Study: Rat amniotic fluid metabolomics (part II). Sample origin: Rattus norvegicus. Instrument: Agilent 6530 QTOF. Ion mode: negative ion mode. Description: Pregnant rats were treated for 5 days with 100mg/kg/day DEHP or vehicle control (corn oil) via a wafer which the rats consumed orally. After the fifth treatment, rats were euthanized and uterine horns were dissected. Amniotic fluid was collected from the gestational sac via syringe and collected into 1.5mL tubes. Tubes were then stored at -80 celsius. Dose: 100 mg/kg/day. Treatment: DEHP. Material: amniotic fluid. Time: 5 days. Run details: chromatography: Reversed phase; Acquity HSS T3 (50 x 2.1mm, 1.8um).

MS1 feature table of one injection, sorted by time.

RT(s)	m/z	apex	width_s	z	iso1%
1565	854.675	2.7e3	6	1	60
1566	285.876	1.2e3	5	-	-
1566	246.888	1.1e3	6	-	-
1566	728.561	3.7e3	6	1	41
1566	248.965	1.4e3	13	-	-
1566	251.842	9.6e2	23	-	-
1567	847.646	9.8e2	9	1	55
1567	778.577	3.4e3	7	1	58
1567	268.853	1.1e3	5	-	-
1567	846.623	9.6e2	3	1	82
1568	259.872	2.0e3	45	-	-
1568	195.850	9.4e2	6	-	-
1569	858.684	1.1e3	4	-	-
1569	328.890	1.0e3	29	-	-
1569	251.845	9.9e2	9	-	-
1569	278.890	9.5e2	7	-	-
1569	201.886	2.7e3	2	-	-
1569	260.902	1.6e3	7	-	-
1569	271.837	1.2e3	88	-	-
1570	298.862	9.5e2	14	-	-
1570	857.677	1.7e3	8	-	-
1570	287.836	1.6e3	33	-	-
1571	269.842	1.2e3	13	-	-
1571	137.894	1.1e3	37	-	-
1572	270.850	1.2e3	4	-	-
1572	414.891	1.2e3	4	-	-
1572	300.900	1.0e3	56	-	-
1572	346.894	9.5e2	3	-	-
1574	245.892	1.3e3	45	-	-
1574	508.871	9.5e2	18	-	-
1575	138.896	1.5e3	8	-	-
1575	260.900	1.5e3	17	1	27
1576	231.870	1.7e3	21	-	-
1576	284.878	4.9e3	39	-	-
1576	270.846	1.1e3	7	-	-
1577	298.861	1.2e3	10	-	-
1577	509.288	1.1e3	23	-	-
1577	285.877	1.4e3	17	-	-
1577	190.904	1.1e3	10	-	-
1578	289.832	1.3e3	20	-	-
